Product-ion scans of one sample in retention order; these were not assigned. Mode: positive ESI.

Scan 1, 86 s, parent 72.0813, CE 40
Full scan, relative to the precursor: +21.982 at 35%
55.0548  100%; 72.0812  51%; 57.0579  13%; 61.0111  8%; 53.0391  4%; 55.0185  3%; 62.9902  2%

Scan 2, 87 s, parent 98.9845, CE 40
98.9844  100%; 81.0702  2%; 80.9737  1%; 79.0546  1%

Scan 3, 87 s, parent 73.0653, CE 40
55.0548  100%; 73.0653  41%; 61.0109  18%; 56.0579  9%; 56.0501  9%; 62.9902  6%; 57.0341  5%; 55.0184  4%; 71.0293  4%; 58.0418  4%; 53.0392  3%

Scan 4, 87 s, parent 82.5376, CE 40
55.0548  100%; 71.0296  66%; 62.0243  21%; 72.0284  10%; 53.0392  5%; 80.0577  4%; 63.0230  3%; 53.0029  3%

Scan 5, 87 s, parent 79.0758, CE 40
53.0392  100%; 63.9982  26%; 61.0111  20%; 77.0389  17%; 56.9652  15%; 60.9873  10%; 53.0028  9%; 51.0236  8%; 60.0998  5%

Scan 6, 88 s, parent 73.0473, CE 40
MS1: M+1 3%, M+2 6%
55.0548  100%; 73.0472  83%; 61.0110  18%; 56.0502  10%; 56.0581  7%; 62.9903  5%; 57.0341  5%; 53.0389  4%; 71.0294  4%; 55.0184  4%; 58.0420  3%

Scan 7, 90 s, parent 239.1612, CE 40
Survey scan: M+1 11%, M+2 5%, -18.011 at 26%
239.1615  100%; 73.0843  7%

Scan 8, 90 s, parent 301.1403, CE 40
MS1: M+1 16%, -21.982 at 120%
301.1396  100%; 70.0662  8%; 180.9005  7%; 137.0464  7%; 131.9992  6%; 74.0602  5%

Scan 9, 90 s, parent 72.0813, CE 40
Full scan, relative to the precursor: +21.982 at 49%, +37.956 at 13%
55.0547  100%; 72.0812  55%; 57.0578  12%; 61.0108  8%; 53.0391  4%; 55.0184  3%; 62.9901  2%

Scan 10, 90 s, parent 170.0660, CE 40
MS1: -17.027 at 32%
125.1120  100%; 124.1057  20%; 86.9930  6%; 105.0033  5%; 107.0792  3%; 68.9826  3%; 106.0732  3%; 128.0191  3%; 135.0743  2%

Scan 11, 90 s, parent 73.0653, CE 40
55.0547  100%; 73.0651  45%; 61.0110  21%; 56.0501  9%; 56.0581  8%; 71.0296  7%; 57.0338  5%; 62.9902  5%; 55.0183  4%; 58.0417  3%; 53.0392  3%

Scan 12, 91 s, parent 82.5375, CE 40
55.0548  100%; 71.0295  73%; 62.0243  26%; 72.0278  7%; 80.0578  4%; 53.0392  4%; 80.0347  3%; 53.0026  3%; 63.0230  2%

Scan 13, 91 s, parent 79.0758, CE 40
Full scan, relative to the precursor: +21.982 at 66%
53.0392  100%; 63.9981  28%; 77.0389  23%; 56.9653  21%; 61.0111  18%; 60.9870  13%; 51.0235  9%; 53.0029  8%; 54.1279  6%

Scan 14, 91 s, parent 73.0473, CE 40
55.0547  100%; 73.0472  89%; 61.0109  21%; 56.0500  10%; 56.0580  7%; 57.0340  6%; 62.9902  5%; 55.0184  5%; 53.0391  5%; 71.0296  3%; 58.0421  3%; 62.0243  2%

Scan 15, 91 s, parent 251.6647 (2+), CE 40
72.0812  100%; 120.0569  67%; 152.0469  53%; 84.0807  45%; 98.9845  31%; 163.0750  22%; 385.2508  17%; 60.0814  17%; 182.9905  17%; 270.2187  16%; 270.0642  13%; 199.1451  12%; 70.0654  11%; 115.6577  10%; 104.1065  10%; 118.0884  10%; 105.0327  9%; 313.2653  9%; 55.0548  9%; 357.2610  8%; 99.0277  7%; 85.8847  7%

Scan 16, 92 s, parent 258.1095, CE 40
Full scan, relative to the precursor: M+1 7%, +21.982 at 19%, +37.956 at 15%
104.1071  100%; 258.1085  36%; 125.0000  23%; 86.0967  22%; 184.0731  12%; 60.0813  8%; 105.1103  4%; 98.9842  3%; 129.1011  3%; 94.0683  2%

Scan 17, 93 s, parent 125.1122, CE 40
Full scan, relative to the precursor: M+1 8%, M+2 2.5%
125.1120  100%; 106.0731  15%; 107.0793  14%; 97.0952  4%; 98.1014  4%; 105.0669  3%; 108.0850  3%; 95.0797  1%; 94.0734  1%; 84.9603  1%; 97.0615  1%; 96.0876  1%; 80.0579  1%

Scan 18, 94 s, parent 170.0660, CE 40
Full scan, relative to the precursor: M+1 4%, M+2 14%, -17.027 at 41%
125.1120  100%; 124.1058  20%; 107.0794  3%; 106.0732  3%; 86.9930  2%; 135.0739  2%

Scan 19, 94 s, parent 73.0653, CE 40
55.0548  100%; 73.0652  41%; 61.0109  18%; 56.0502  9%; 56.0582  8%; 71.0298  8%; 62.9902  5%; 55.0182  4%; 53.0392  4%; 57.0340  4%; 58.0419  3%; 62.0244  3%

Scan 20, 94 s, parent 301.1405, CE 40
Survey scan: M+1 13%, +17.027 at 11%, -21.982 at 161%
301.1395  100%; 137.0466  10%; 70.0661  6%; 134.9612  6%; 120.0793  6%; 117.0642  5%; 69.9818  5%

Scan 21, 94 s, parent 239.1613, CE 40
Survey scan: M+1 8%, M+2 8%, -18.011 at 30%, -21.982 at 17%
239.1610  100%; 125.1122  13%; 218.1199  11%; 68.9828  10%; 136.0750  8%

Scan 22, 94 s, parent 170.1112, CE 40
125.1121  100%; 124.1059  19%; 107.0794  3%; 106.0731  2%; 135.0741  2%

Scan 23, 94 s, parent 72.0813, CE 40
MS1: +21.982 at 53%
55.0548  100%; 72.0812  50%; 57.0579  12%; 61.0109  9%; 53.0392  4%; 55.0184  3%; 62.9902  2%

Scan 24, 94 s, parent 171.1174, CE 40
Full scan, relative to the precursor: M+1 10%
125.1120  100%; 124.1059  18%; 126.1154  8%; 171.1172  6%; 107.0792  3%; 106.0731  3%; 135.0740  2%

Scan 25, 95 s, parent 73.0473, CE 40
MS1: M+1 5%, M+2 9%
55.0547  100%; 73.0472  84%; 61.0109  18%; 56.0502  10%; 56.0576  7%; 62.9900  6%; 55.0185  5%; 57.0341  5%; 53.0392  5%; 71.0295  4%; 58.0422  3%

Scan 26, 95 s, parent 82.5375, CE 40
55.0548  100%; 71.0295  89%; 62.0243  31%; 72.0283  12%; 80.0579  5%; 80.0349  4%; 53.0392  4%; 63.0227  3%

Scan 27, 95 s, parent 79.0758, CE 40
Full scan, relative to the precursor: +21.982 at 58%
53.0391  100%; 77.0391  31%; 63.9982  23%; 61.0111  19%; 56.9653  18%; 51.0236  12%; 53.0029  11%; 60.9873  8%; 62.7988  6%

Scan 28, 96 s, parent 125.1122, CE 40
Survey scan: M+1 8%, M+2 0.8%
125.1120  100%; 106.0731  15%; 107.0792  14%; 97.0951  4%; 105.0669  3%; 108.0850  3%; 98.1013  3%; 95.0794  1%; 94.0732  1%; 96.0876  1%; 98.0690  1%; 97.0624  1%

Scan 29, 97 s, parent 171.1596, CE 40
125.1119  100%; 124.1058  18%; 126.1154  9%; 107.0792  4%; 106.0731  3%; 135.0739  2%

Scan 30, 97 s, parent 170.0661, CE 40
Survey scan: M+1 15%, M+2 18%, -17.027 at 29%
125.1120  100%; 124.1059  20%; 107.0793  4%; 106.0732  3%; 135.0741  2%

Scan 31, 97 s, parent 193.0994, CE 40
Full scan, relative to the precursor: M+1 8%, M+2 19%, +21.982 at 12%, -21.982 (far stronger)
193.0979  100%; 135.0437  46%; 188.9250  23%; 170.9145  16%; 165.0084  13%

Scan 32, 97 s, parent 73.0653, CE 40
55.0548  100%; 73.0652  46%; 61.0110  19%; 56.0578  10%; 56.0506  8%; 71.0295  7%; 62.9902  6%; 53.0392  4%; 57.0342  4%; 62.0246  4%; 58.0419  4%; 55.0185  4%; 58.9954  2%

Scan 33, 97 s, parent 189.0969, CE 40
86.9931  100%; 105.0035  90%; 68.9826  57%; 147.0501  35%; 106.0050  10%; 87.9945  9%; 69.9839  9%; 123.0143  7%; 148.0518  6%; 70.0662  5%; 165.0622  5%; 86.0973  5%; 170.9166  4%; 72.0816  4%; 129.0406  4%; 82.0872  3%

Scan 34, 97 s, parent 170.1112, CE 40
125.1120  100%; 124.1059  20%; 107.0794  4%; 106.0732  3%; 135.0741  2%

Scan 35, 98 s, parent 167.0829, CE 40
121.0840  100%; 120.0807  17%; 104.0576  7%; 122.0874  3%; 132.0523  3%

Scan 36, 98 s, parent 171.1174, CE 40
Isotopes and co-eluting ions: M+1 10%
125.1120  100%; 124.1058  17%; 126.1155  8%; 171.1172  5%; 107.0793  3%; 106.0732  2%; 135.0738  2%

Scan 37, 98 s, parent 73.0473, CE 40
55.0548  100%; 73.0472  92%; 61.0110  21%; 56.0502  9%; 56.0580  8%; 71.0295  6%; 62.9904  5%; 55.0183  5%; 57.0340  5%; 53.0390  5%; 58.0419  4%; 62.0244  3%

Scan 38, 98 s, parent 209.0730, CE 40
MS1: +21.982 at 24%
149.0235  100%; 106.0857  79%; 70.0653  62%; 88.0761  41%; 193.9645  37%; 192.1557  37%

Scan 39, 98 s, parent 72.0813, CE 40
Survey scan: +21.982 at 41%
55.0548  100%; 72.0812  50%; 57.0579  12%; 61.0110  9%; 55.0183  4%; 53.0392  4%; 62.9903  2%; 56.0502  2%

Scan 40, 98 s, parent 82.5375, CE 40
71.0296  100%; 55.0548  93%; 62.0243  31%; 72.0280  10%; 80.0587  6%; 80.0345  5%; 53.0392  4%; 63.0233  3%; 53.0026  3%; 56.0581  2%

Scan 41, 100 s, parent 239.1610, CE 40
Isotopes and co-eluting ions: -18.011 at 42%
239.1612  100%; 125.1112  60%; 86.9931  32%; 68.9824  29%; 105.0034  25%; 104.0195  17%; 86.0090  16%; 216.9275  15%; 124.1053  15%; 136.0768  15%

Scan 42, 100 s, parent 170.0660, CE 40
125.1120  100%; 124.1058  20%; 107.0793  4%; 106.0731  3%; 135.0739  2%

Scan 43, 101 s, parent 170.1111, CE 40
125.1120  100%; 124.1059  20%; 107.0793  3%; 106.0732  3%; 135.0740  2%

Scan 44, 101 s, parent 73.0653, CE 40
55.0548  100%; 73.0652  45%; 61.0110  19%; 56.0502  10%; 71.0296  7%; 56.0582  7%; 62.9901  7%; 53.0391  6%; 55.0183  5%; 57.0339  4%; 58.0419  4%; 62.0243  3%; 58.9953  3%

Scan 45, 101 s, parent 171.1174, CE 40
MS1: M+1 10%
125.1120  100%; 124.1059  18%; 126.1155  8%; 171.1172  6%; 107.0793  4%; 106.0731  3%; 135.0741  2%

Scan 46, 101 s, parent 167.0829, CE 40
121.0841  100%; 120.0807  18%; 104.0577  7%; 122.0874  4%; 132.0522  3%

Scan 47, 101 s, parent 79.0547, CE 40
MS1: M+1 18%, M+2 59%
79.0546  100%; 53.0391  46%; 77.0389  30%; 51.0235  8%; 63.9982  8%; 61.0110  5%; 56.9654  4%; 53.0028  2%; 60.9869  2%; 55.0186  2%

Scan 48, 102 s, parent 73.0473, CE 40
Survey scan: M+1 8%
55.0548  100%; 73.0472  84%; 61.0109  20%; 56.0502  9%; 56.0580  8%; 71.0295  7%; 62.9902  5%; 62.0244  4%; 55.0183  4%; 57.0341  4%; 58.0418  3%; 53.0389  3%; 58.9950  2%

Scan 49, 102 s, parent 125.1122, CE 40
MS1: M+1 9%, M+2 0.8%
125.1120  100%; 106.0731  15%; 107.0792  14%; 97.0952  4%; 98.1014  4%; 105.0669  3%; 108.0849  3%; 95.0795  2%; 94.0733  1%; 96.0873  1%; 79.0515  1%; 84.9601  1%

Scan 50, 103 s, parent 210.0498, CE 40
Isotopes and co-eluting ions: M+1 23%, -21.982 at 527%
210.0488  100%; 106.0861  9%; 182.9898  7%; 70.0657  5%; 151.8679  3%

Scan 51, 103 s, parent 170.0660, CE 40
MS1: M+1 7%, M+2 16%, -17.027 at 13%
125.1120  100%; 124.1059  21%; 107.0793  3%; 106.0732  2%; 135.0740  2%; 86.9931  2%

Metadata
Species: Homo sapiens
Instrument: Thermo Q Exactive HF-X Orbitrap
Material: gastric cancer cells
Method: positive ion mode
Genotype: non-targeting control shRNA
Strain: SNU-668 Erastin-resistant
This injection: treatment: Control; sample source: NC3
Data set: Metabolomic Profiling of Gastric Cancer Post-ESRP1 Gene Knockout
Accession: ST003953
